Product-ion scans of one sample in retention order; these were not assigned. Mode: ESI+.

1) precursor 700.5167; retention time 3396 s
# INTENSE (>40%)
364.2280
# MODERATE (10-40%)
337.2800 682.5801
# FAINT (<10%)
362.3093 390.2772

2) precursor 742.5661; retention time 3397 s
# INTENSE (>40%)
184.0003
# MODERATE (10-40%)
699.6199
# FAINT (<10%)
374.4623 406.2388 474.2634 572.6953 601.6702 619.6412 656.7841 724.9854 728.4504

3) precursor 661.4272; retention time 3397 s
# INTENSE (>40%)
493.2420 549.3040
# MODERATE (10-40%)
437.1810 605.3657
# FAINT (<10%)
95.0842 361.1507 381.1196 661.4267

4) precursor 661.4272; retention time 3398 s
# INTENSE (>40%)
605.4038
# MODERATE (10-40%)
205.1080 220.1763 358.7940 453.0361

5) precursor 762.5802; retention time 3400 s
# INTENSE (>40%)
184.0334
# MODERATE (10-40%)
184.9963 186.0039 378.2587 385.2527
# FAINT (<10%)
577.6440 744.5754

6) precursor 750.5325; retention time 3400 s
# INTENSE (>40%)
184.0704 292.2953
# MODERATE (10-40%)
91.0530 93.0686 95.0843 105.0684 107.0840 119.0839 121.0994 129.0527 133.0992 361.2685 387.2838 390.2715

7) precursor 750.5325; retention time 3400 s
# INTENSE (>40%)
390.2677
# MODERATE (10-40%)
361.2844 364.2664 387.3741 732.6890
# FAINT (<10%)
609.6149 626.5809

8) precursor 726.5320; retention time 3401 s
# INTENSE (>40%)
390.3048
# MODERATE (10-40%)
337.2765 585.5731 708.5885
# FAINT (<10%)
364.2392 365.2942 388.3032

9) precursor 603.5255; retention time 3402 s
# INTENSE (>40%)
95.0842 97.0998 109.0996 121.0993 135.1147 265.2484 603.5248
# MODERATE (10-40%)
93.0686 107.0840 111.1152 123.1150 149.1301 163.1456 247.2381

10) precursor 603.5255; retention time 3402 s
# INTENSE (>40%)
265.2002
# MODERATE (10-40%)
247.2553 321.2777 529.5198
# FAINT (<10%)
135.0566 149.0491 151.1537 163.1276 177.1022 187.1248 263.2562 266.1466 303.3085 547.6408

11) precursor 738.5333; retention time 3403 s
# INTENSE (>40%)
361.2684 378.2711
# MODERATE (10-40%)
91.0530 93.0686 95.0842 105.0684 119.0838 121.0994 129.0528 131.0836 133.0992 184.0703 203.1762 280.2957

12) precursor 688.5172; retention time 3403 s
# INTENSE (>40%)
325.2690
# MODERATE (10-40%)
95.0842 97.0999 121.0994 135.1148 266.2801 339.2841 364.2558
# FAINT (<10%)
109.0997 111.1152 149.1302 252.2646 311.2535 350.2400

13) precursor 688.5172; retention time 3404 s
# INTENSE (>40%)
349.1842 350.3630 406.3595
# MODERATE (10-40%)
647.5365 686.2023

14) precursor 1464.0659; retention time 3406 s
# INTENSE (>40%)
718.6049 719.6361 732.6481 744.7222 745.7473 760.7979
# MODERATE (10-40%)
578.6445 704.7040 720.6675 733.7783 748.6304 759.6599 929.7762 1404.2131

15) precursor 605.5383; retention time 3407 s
# INTENSE (>40%)
95.0842 97.0998 109.0996 121.0993 135.1147 605.5363
# MODERATE (10-40%)
93.0686 96.0875 107.0840 111.1152 123.1150 149.1301 265.2485 266.2519

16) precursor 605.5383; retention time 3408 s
# INTENSE (>40%)
266.2832
# MODERATE (10-40%)
247.3066 267.2778 321.3375 322.3386 530.6334
# FAINT (<10%)
135.1752 149.1822 151.1966 165.2021 323.3214 512.6062 531.6254 548.6402

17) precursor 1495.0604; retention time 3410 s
# INTENSE (>40%)
734.6476 760.6543 761.7601
# MODERATE (10-40%)
732.7461 733.7660 735.7633 762.7000 774.5837 775.9864
# FAINT (<10%)
707.8013 747.9753 787.8079 885.6011 943.6417

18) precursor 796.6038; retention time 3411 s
# INTENSE (>40%)
183.9633
# MODERATE (10-40%)
184.9808 655.5923 737.6461
# FAINT (<10%)
186.0219 509.7983 613.4616 753.5776 779.6256

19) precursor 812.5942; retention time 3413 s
# INTENSE (>40%)
183.9741
# MODERATE (10-40%)
185.0253 605.6157 627.6260 631.6815 632.6527 650.6719 725.6257 753.6665
# FAINT (<10%)
185.9854 207.9357 630.7125 634.6400 714.7084

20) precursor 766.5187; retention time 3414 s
# INTENSE (>40%)
723.5665
# MODERATE (10-40%)
625.5623 707.6077
# FAINT (<10%)
163.9925 184.0432 526.6228 603.6581 643.6571 668.5609 724.5540

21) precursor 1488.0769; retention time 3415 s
# INTENSE (>40%)
184.0704 603.5266
# MODERATE (10-40%)
1298.3264
# FAINT (<10%)
96.9198 194.8622 238.7414 312.3223 602.3679 681.4116 694.5261 855.5336 1015.5721 1113.3641 1268.6213

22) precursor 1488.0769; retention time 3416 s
# INTENSE (>40%)
603.5974 744.4913
# MODERATE (10-40%)
770.6259
# FAINT (<10%)
577.5657 718.8697 719.6480 732.6522 745.6060 746.7032 758.3010 771.5432 783.4830 1399.2561 1429.2561

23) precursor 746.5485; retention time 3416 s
# INTENSE (>40%)
184.0704
# MODERATE (10-40%)
185.0740 605.5311
# FAINT (<10%)
124.9980 186.0746 604.5281

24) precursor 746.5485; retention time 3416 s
# INTENSE (>40%)
605.6058
# MODERATE (10-40%)
184.0266 604.6212
# FAINT (<10%)
185.0428 603.5968

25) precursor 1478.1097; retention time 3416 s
# INTENSE (>40%)
718.6110 760.6368
# MODERATE (10-40%)
692.6879 732.6632 733.6611 734.6364 744.5807 745.6060 774.6883 786.6707
# FAINT (<10%)
746.7262 761.5750 943.7797 1419.2083

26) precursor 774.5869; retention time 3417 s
# INTENSE (>40%)
184.0366
# MODERATE (10-40%)
731.6140
# FAINT (<10%)
255.3128 309.3393 390.4673 510.5097 589.7330 591.6788 633.7246 650.7137 756.4895

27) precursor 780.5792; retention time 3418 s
# INTENSE (>40%)
184.0967
# MODERATE (10-40%)
396.2084 526.5302 637.6636 721.5114
# FAINT (<10%)
494.4420 572.9194 597.5885 600.8250 673.8319 762.6936

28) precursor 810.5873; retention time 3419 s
# INTENSE (>40%)
630.6375 648.7256
# MODERATE (10-40%)
184.1193
# FAINT (<10%)
264.3216 618.6400 631.4225 632.7125 751.6641

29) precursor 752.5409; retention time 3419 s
# INTENSE (>40%)
387.2835 388.2872 389.2896
# MODERATE (10-40%)
91.0530 93.0686 95.0842 105.0684 119.0838 131.0835 267.2843 360.2562 363.2837 364.2554 365.2592

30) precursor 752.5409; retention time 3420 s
# INTENSE (>40%)
611.4951 733.5940
# MODERATE (10-40%)
356.3709 360.1927 365.3082 388.3569 389.1902 390.2749 393.3228 431.3875 610.3644 627.8984 709.6432 734.6421

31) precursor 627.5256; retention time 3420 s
# INTENSE (>40%)
95.0842 341.3000
# MODERATE (10-40%)
91.0530 93.0686 97.0998 105.0684 109.0996 119.0838 121.0994 123.1151 133.0991 203.1762 395.3095 627.5244

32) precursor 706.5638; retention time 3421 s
# INTENSE (>40%)
184.0296
# MODERATE (10-40%)
448.2222 583.5897 664.6576 693.3599
# FAINT (<10%)
267.2117 357.3867 403.3379 586.6814

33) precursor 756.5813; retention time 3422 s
# INTENSE (>40%)
184.0305 633.6205
# MODERATE (10-40%)
498.5379 505.6721 632.5887 697.4836 738.8269 745.2859
# FAINT (<10%)
292.2343 490.3851 500.4359 658.6079 659.7894 714.9763

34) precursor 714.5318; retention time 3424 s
# INTENSE (>40%)
325.2691 337.2689 339.2843
# MODERATE (10-40%)
95.0843 390.2712
# FAINT (<10%)
97.0999 109.0997 121.0995 135.1148 280.2958 292.2953 311.2534 376.2553 378.2714

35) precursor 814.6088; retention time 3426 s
# INTENSE (>40%)
183.9682
# MODERATE (10-40%)
185.0243 186.1162 629.6334 755.5940
# FAINT (<10%)
530.5142 550.4768 673.7334 716.6740 754.5792 771.5729

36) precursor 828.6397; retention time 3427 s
# INTENSE (>40%)
183.9958 769.4697 810.7635
# MODERATE (10-40%)
489.3392 490.3588 544.2449 546.2912 629.6366 643.6841 770.6150 785.7701 797.3057 820.2050
# FAINT (<10%)
500.2881

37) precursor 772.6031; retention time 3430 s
# INTENSE (>40%)
184.0336
# MODERATE (10-40%)
185.0328 631.6090 729.6393
# FAINT (<10%)
186.0217 603.6591 629.7894 630.5487 649.5837

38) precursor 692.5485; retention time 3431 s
# INTENSE (>40%)
184.0681 636.4976 649.5858
# MODERATE (10-40%)
345.7020 352.2758 690.1760

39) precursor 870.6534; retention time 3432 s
# INTENSE (>40%)
181.0334 255.9481 582.2780 784.6069 792.7671 852.0389
# MODERATE (10-40%)
184.1962 185.0256 504.0415 592.6647 618.4481 799.3323 838.4690

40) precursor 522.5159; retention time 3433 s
# INTENSE (>40%)
522.5159
# MODERATE (10-40%)
256.2598 284.2906
# FAINT (<10%)
95.0843 97.0999 109.0997 111.1153 123.1152 184.0705 266.2803 280.2594 504.5062

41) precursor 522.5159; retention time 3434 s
# INTENSE (>40%)
504.3810
# MODERATE (10-40%)
184.0270 505.1739
# FAINT (<10%)
290.0544 343.1595

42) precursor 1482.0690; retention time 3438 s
# INTENSE (>40%)
184.0703
# MODERATE (10-40%)
185.0723 264.2648 1298.0088
# FAINT (<10%)
186.0767 481.2950 483.8728 595.6290 605.4940 733.2137 910.1996 1116.8193 1269.3096 1472.9899

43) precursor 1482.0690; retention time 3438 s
# INTENSE (>40%)
603.6241 720.7043 721.6987 761.7358 1116.7727
# MODERATE (10-40%)
630.8461 719.6969 732.7285 733.6155 734.5592 744.5837 762.7262 763.7295 1319.9088

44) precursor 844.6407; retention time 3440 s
# INTENSE (>40%)
785.6028
# MODERATE (10-40%)
659.7505 704.1700 786.2057 788.8219
# FAINT (<10%)
183.9384 387.3739 389.1949 456.4195 578.4093 661.6272 732.6038 809.0658 826.6057

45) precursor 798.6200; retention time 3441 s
# INTENSE (>40%)
184.0677 739.5370 755.5905
# MODERATE (10-40%)
185.0517 186.1219 618.6831
# FAINT (<10%)
360.2321 616.2101 636.7117 657.7535 710.7739 718.4324 757.4097 772.3475

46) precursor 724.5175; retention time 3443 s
# INTENSE (>40%)
361.2689
# MODERATE (10-40%)
203.1763 266.2802 364.2561
# FAINT (<10%)
95.0843 105.0685 107.0841 117.0683 119.0840 121.0995 129.0529 133.0993 146.9796 269.2226

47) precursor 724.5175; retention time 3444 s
# INTENSE (>40%)
327.2675 578.8080 600.6708 626.6975 627.4911
# MODERATE (10-40%)
257.2855 406.2926 501.5973 599.5576 601.4930 622.5250 707.1965 708.4851 720.4783

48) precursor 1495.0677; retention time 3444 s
# INTENSE (>40%)
734.6098 735.5267 736.5533 748.6728 749.6187 760.6024 761.6654 762.6560
# MODERATE (10-40%)
721.7010 764.7209 775.8319 776.6793 968.9030 969.7343

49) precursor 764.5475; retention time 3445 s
# INTENSE (>40%)
184.0706
# MODERATE (10-40%)
185.0741 186.0749 361.2686 387.2840
# FAINT (<10%)
105.0684 187.0782 280.2975 378.2716 404.2862 705.4715

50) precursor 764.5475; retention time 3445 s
# INTENSE (>40%)
378.3268 387.4391 404.3467 746.6821
# MODERATE (10-40%)
183.9440 361.3801 666.5955 705.5979
# FAINT (<10%)
482.5278 522.4169 524.3408 623.4055 721.6808 745.3912

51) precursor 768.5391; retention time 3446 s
# INTENSE (>40%)
183.9839 627.5211
# MODERATE (10-40%)
709.6187 725.5437
# FAINT (<10%)
269.2787 312.0305 341.3202 528.3854 563.6884 628.4419 645.6719

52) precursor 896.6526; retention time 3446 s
# INTENSE (>40%)
836.6550
# MODERATE (10-40%)
328.1212 462.5509 464.5332 591.4926 603.5417 637.3525 809.5756 837.8119 840.6049 878.9832
# FAINT (<10%)
184.0273 549.7186 600.1230

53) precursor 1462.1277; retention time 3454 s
# INTENSE (>40%)
718.6320 744.6161
# MODERATE (10-40%)
732.6465 758.6482
# FAINT (<10%)
719.3909 745.4235 901.6610 927.6940 1403.2062

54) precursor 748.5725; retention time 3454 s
# INTENSE (>40%)
184.0076
# MODERATE (10-40%)
184.9981 705.5245
# FAINT (<10%)
186.0340 364.3557 607.7149

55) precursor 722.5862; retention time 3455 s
# INTENSE (>40%)
184.0706
# MODERATE (10-40%)
185.0742 186.0749
# FAINT (<10%)
124.9982

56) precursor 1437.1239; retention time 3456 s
# INTENSE (>40%)
718.6207 719.6636 720.6323
# MODERATE (10-40%)
732.6094 734.6234 901.7279
# FAINT (<10%)
721.3093 733.5839 902.6958 903.6836 1378.1028 1379.1365

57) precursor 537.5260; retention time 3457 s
# INTENSE (>40%)
282.2747 283.2782
# MODERATE (10-40%)
281.2910 299.3011 300.3043

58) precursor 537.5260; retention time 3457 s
# INTENSE (>40%)
281.3478 282.2153
# MODERATE (10-40%)
520.5141
# FAINT (<10%)
169.0600 222.2392 264.0550 283.2357 299.3165 369.6963 521.9421

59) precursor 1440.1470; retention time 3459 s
# INTENSE (>40%)
720.6460 721.6175
# MODERATE (10-40%)
718.6325 719.6393 734.6509
# FAINT (<10%)
722.6093 732.6659 733.6444 735.6328 901.6260 902.6602 903.6696 1380.1013 1381.1257

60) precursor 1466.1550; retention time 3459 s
# INTENSE (>40%)
720.6749 721.6593 744.6479 745.6526
# MODERATE (10-40%)
722.6517 734.7051 735.7460 746.6523 747.6412 758.6888 759.6431
# FAINT (<10%)
719.7115 928.7289 1406.2894

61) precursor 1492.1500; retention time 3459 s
# INTENSE (>40%)
718.6226 744.6888 745.6611 746.6871 747.6466 771.6495 774.7136
# MODERATE (10-40%)
720.6523 721.7346 732.6638 748.6404 760.7177 770.6078 772.6708

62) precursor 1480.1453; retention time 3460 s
# INTENSE (>40%)
719.6808 720.6195 760.6180 761.5974
# MODERATE (10-40%)
718.6162 721.6151 734.6122 735.6196 758.6509 759.6991 774.6328 943.6962
# FAINT (<10%)
733.6189 744.7312

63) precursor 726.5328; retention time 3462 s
# INTENSE (>40%)
364.3436
# MODERATE (10-40%)
332.3262 363.3626 667.5999 708.7384
# FAINT (<10%)
183.9364 365.1255 387.2736 392.2492 420.2603 554.5537 627.7089 628.7551 693.7930

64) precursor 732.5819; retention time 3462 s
# INTENSE (>40%)
184.1393 266.2878 634.5651
# MODERATE (10-40%)
210.2623 294.2493 407.1588 483.2036 513.8259 608.5316 633.6986 635.5418 714.5911
# FAINT (<10%)
280.3389 420.3773

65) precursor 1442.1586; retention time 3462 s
# INTENSE (>40%)
720.6606 721.6644
# MODERATE (10-40%)
722.6378 734.6980 735.7058
# FAINT (<10%)
719.7985 723.6838 736.7560 806.8601 903.7969 904.8082 905.8359 1382.2852 1383.3215

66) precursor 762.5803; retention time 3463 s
# INTENSE (>40%)
184.0092 185.0063
# MODERATE (10-40%)
463.2312 621.6702 638.6440 687.5924
# FAINT (<10%)
186.1201 637.5146 689.4170

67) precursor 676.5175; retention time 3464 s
# INTENSE (>40%)
364.2962 561.1331
# MODERATE (10-40%)
313.2035 320.1275 352.2277 378.2247 633.6385 658.8156 669.2635
# FAINT (<10%)
248.9129 589.9196

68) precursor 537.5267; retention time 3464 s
# INTENSE (>40%)
282.2747 299.3013
# MODERATE (10-40%)
281.2912
# FAINT (<10%)
537.5249

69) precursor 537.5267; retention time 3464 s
# INTENSE (>40%)
281.2509 299.2820
# MODERATE (10-40%)
280.2635 297.3705 406.9226 519.5854
# FAINT (<10%)
382.6780

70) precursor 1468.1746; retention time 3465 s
# INTENSE (>40%)
720.6410 721.6714 722.6582 746.6938 747.6780 748.6772
# MODERATE (10-40%)
723.6381 734.6188 735.7264 736.6404 745.7130 761.7273 762.6552 1409.2109

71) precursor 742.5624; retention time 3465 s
# INTENSE (>40%)
683.4878
# MODERATE (10-40%)
146.9796 184.0704 537.5156 559.4973 742.5602
# FAINT (<10%)
682.4722

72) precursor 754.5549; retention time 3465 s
# INTENSE (>40%)
93.0685 95.0842 121.0993 266.2799 267.2831 389.2990 390.3022 391.3055
# MODERATE (10-40%)
91.0529 105.0684 107.0839 109.0996 119.0837 365.2584

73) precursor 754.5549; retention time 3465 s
# INTENSE (>40%)
364.2625 365.2796 389.3612 694.5310 724.1727 735.5723
# MODERATE (10-40%)
208.1713 358.4389 538.7329 591.6943 640.7792 696.8093 711.7284 712.7737

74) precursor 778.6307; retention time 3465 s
# INTENSE (>40%)
184.0702
# MODERATE (10-40%)
185.0738 186.0741 389.2986
# FAINT (<10%)
104.1055 109.0991 124.9978 187.0783 196.8546 289.8312 508.3605 683.4767 743.5483 768.6251

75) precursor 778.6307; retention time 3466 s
# INTENSE (>40%)
390.2654 637.5677
# MODERATE (10-40%)
184.0453 389.3733 393.3853 719.5472 760.6299
# FAINT (<10%)
186.0357 387.4590 391.3453 392.3772 394.3153 593.6353 761.6517

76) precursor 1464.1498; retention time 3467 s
# INTENSE (>40%)
720.6378 744.6327
# MODERATE (10-40%)
718.7118 719.6552 734.7062 745.6235 746.6466 758.6437
# FAINT (<10%)
732.7083 744.0074 759.7449 903.7893 927.7236 1405.1509

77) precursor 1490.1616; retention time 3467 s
# INTENSE (>40%)
744.6334 745.6542 746.6536
# MODERATE (10-40%)
720.6381 758.6406 759.6525 760.6394 770.6307
# FAINT (<10%)
771.7001 784.7225 927.7036 928.7191 929.7688 1431.2852

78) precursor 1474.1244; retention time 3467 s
# INTENSE (>40%)
1113.5682
# MODERATE (10-40%)
718.7491 730.6727 742.7097 744.7164 750.7095 752.7778 753.6121 756.7549 763.6554 771.6150 1112.7614 1114.3969 1369.9187

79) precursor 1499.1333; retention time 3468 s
# INTENSE (>40%)
1125.5137 1126.3549 1138.6354
# MODERATE (10-40%)
720.6512 722.7641 723.7010 776.6762 777.7238 961.8009 1127.1287 1137.8649 1139.5205 1140.3451 1216.9172

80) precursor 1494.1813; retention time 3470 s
# INTENSE (>40%)
746.6772 747.6449
# MODERATE (10-40%)
720.6486 748.6532 760.6716 761.6487
# FAINT (<10%)
721.7266 745.8296 749.7220 762.6954 774.6326 929.6469 930.6772 1434.3352

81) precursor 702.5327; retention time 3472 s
# INTENSE (>40%)
339.2841
# MODERATE (10-40%)
313.2689 364.2557
# FAINT (<10%)
95.0842 97.0998 109.0996 121.0994 135.1148 265.2483 266.2801 390.2710

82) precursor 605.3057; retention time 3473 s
# INTENSE (>40%)
265.2662 341.3058
# MODERATE (10-40%)
163.1372 263.3069 266.2606 267.3177 321.2171 322.3864 325.2182 342.3879 395.3943 530.5715 531.7675 549.4293

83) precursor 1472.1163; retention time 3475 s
# INTENSE (>40%)
721.7455 722.5875 723.6915 747.6792 748.6849 749.6693 750.6476
# MODERATE (10-40%)
720.8303 724.7345 751.7534 763.5122 1111.7883 1112.4861 1413.5428

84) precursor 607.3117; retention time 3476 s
# INTENSE (>40%)
223.0481 279.1101 280.1134 281.1158
# MODERATE (10-40%)
147.1144 224.0515 225.0514 297.1205 298.1236 299.1259 344.0838 607.3113
# FAINT (<10%)
241.0584 242.0621

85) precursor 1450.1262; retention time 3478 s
# INTENSE (>40%)
704.5808 718.6699 720.6595 730.7504 745.9988 746.6899 747.7006
# MODERATE (10-40%)
604.8686 706.5474 732.6511 748.7276 915.7168 929.6128 930.7212

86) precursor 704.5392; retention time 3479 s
# INTENSE (>40%)
339.2841 340.2877 341.2907
# MODERATE (10-40%)
184.0704 267.2834 365.2593
# FAINT (<10%)
95.0842 109.0997 135.1147 266.2801 313.2685 314.2721 364.2561 366.2613

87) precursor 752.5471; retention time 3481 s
# INTENSE (>40%)
364.2554 389.3129
# MODERATE (10-40%)
390.2795 734.5927
# FAINT (<10%)
266.2924 363.3466 392.2995 611.5275

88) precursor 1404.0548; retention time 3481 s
# INTENSE (>40%)
702.5984
# MODERATE (10-40%)
339.2923 364.2639 561.5461 924.7310
# FAINT (<10%)
390.3058 462.4247 684.5980

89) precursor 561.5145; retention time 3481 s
# INTENSE (>40%)
95.0842 121.0994 279.2639
# MODERATE (10-40%)
93.0686 97.0634 97.0998 107.0840 109.0996 123.1150 135.1147 149.1307 561.5138
# FAINT (<10%)
111.1151 543.5117

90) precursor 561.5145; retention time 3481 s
# INTENSE (>40%)
279.3067 543.6796
# MODERATE (10-40%)
191.1996 245.1678 544.3801
# FAINT (<10%)
163.1595 239.2677 281.2317 429.4754

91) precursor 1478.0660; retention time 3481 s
# INTENSE (>40%)
732.7249 746.6562 776.5938
# MODERATE (10-40%)
385.1524 392.3126 702.6371 718.6884 720.6903 734.6141 745.6971 758.5460 760.6835 952.8286 998.9066

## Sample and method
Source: Homo sapiens
MS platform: LTQ Orbitrap Velos
Study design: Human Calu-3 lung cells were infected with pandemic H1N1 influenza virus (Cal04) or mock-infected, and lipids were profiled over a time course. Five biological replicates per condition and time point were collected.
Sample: extract: MPLEx chloroform/methanol, organic phase (lipids); material: cultured lung cells, lipid extract; strain: Calu-3; treatment: pandemic H1N1 influenza virus (Cal04); time: 48 h; method: lipidomics LC-MS/MS, positive mode, C18 column, LTQ Orbitrap Velos
Data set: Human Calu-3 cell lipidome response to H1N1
